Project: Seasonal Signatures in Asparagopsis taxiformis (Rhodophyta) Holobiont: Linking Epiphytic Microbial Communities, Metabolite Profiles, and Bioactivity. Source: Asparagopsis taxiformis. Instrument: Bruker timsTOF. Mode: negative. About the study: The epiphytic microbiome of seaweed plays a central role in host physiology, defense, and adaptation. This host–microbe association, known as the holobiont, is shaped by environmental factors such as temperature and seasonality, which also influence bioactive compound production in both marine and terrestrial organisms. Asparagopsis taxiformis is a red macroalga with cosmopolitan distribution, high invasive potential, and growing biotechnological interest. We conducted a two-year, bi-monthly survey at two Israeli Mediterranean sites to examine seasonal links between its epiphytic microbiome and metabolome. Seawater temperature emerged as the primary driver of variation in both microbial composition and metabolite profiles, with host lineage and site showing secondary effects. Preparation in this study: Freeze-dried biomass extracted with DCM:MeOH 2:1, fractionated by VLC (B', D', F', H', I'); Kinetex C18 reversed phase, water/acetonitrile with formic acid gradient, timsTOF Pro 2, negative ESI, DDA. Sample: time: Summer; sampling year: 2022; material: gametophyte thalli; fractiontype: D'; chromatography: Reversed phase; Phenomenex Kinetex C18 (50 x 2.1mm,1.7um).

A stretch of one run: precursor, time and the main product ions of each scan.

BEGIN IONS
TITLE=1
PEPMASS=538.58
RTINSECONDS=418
126.91 999
END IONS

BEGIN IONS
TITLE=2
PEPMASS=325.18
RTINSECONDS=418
191.03 161
325.05 161
325.17 408
325.18 999
END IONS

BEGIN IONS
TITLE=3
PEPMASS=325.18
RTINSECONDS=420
234.89 131
325.18 999
END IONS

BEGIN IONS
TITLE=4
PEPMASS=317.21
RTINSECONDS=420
139.11 999
191.14 726
237.12 726
317.21 745
END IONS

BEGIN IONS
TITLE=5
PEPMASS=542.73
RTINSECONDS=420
126.90 999
216.83 616
END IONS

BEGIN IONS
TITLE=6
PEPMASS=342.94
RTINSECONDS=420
120.91 999
END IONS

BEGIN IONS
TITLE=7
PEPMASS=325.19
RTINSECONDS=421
126.90 100
325.18 999
END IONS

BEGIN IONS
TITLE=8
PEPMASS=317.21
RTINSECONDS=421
113.10 533
139.11 999
191.14 477
END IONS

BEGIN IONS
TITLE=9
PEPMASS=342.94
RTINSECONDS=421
118.91 588
172.84 999
END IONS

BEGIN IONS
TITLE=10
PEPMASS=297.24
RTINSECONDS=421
199.13 279
199.17 291
200.14 242
221.14 285
279.23 442
297.10 297
297.24 999
END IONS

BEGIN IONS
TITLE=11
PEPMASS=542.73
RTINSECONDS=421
126.90 999
137.03 270
172.84 371
254.96 290
306.82 250
END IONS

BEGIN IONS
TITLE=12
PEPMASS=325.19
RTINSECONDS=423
325.19 999
END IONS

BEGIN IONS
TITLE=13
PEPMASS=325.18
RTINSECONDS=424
325.18 999
END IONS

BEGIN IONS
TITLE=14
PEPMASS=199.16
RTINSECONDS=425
153.90 19
181.16 16
184.16 22
199.17 999
END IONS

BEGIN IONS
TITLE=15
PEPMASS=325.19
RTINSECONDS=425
325.18 999
END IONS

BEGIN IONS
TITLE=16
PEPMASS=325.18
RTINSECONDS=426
183.01 83
324.95 41
325.10 44
325.18 999
END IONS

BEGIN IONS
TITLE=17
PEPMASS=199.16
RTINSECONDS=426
199.17 999
END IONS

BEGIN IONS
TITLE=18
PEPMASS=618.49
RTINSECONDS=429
126.91 999
END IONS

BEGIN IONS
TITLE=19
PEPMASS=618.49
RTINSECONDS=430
126.91 999
216.84 386
269.05 462
END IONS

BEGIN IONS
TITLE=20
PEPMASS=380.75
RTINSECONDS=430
208.07 690
216.83 726
295.19 999
END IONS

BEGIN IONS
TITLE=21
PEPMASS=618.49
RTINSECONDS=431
126.91 999
216.83 632
238.75 468
END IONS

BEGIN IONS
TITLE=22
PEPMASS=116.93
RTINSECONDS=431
100.93 741
116.93 999
END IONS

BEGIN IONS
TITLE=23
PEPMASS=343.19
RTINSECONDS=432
343.19 999
END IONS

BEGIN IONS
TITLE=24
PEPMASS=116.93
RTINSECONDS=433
100.93 999
116.93 441
END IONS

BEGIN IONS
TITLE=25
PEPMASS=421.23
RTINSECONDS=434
325.19 264
421.22 999
END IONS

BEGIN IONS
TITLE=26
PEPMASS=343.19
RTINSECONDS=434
343.19 999
END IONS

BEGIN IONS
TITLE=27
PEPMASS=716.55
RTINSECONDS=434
126.90 758
170.84 549
172.84 291
214.84 631
216.83 999
218.83 724
270.91 247
310.76 220
430.75 236
432.75 252
522.68 214
558.59 285
560.60 274
END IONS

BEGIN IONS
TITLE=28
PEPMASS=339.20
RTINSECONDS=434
339.20 999
END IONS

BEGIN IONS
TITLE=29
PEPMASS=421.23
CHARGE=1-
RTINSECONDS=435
421.23 999
END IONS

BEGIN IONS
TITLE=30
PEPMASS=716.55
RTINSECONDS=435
126.90 255
172.85 233
182.83 173
214.84 999
216.83 944
218.83 552
222.89 182
270.89 169
296.76 242
298.76 255
322.84 187
348.84 255
350.83 547
352.82 228
458.76 205
540.67 401
542.67 452
558.61 251
604.59 173
END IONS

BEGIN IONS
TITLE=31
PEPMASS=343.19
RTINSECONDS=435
115.08 52
343.19 999
END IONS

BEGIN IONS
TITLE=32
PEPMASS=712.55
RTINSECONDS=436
116.93 389
126.91 354
172.84 366
214.84 999
216.83 691
268.91 436
279.35 221
322.84 273
348.84 360
458.75 285
478.68 261
520.67 226
538.68 412
END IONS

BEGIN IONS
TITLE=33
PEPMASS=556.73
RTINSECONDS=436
126.91 999
160.84 939
END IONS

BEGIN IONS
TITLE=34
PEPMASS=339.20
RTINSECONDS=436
339.20 999
END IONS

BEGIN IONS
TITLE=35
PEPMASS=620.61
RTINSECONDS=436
126.90 999
END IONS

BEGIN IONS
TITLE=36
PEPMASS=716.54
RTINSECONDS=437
126.91 341
172.84 351
182.83 112
214.83 287
216.83 999
218.83 379
270.91 104
270.91 104
294.75 125
322.84 114
348.84 165
350.83 94
416.77 102
432.75 102
458.76 158
460.74 127
540.68 285
END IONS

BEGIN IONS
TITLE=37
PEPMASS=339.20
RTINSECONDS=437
339.20 999
END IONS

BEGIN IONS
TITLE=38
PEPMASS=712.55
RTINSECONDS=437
116.93 507
126.90 663
170.85 414
214.83 999
216.83 812
350.83 343
414.77 437
416.68 375
458.76 398
476.68 601
END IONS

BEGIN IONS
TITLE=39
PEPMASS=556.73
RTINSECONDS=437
126.91 999
160.84 559
219.01 385
END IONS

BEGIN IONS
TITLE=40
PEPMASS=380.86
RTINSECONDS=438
170.84 999
END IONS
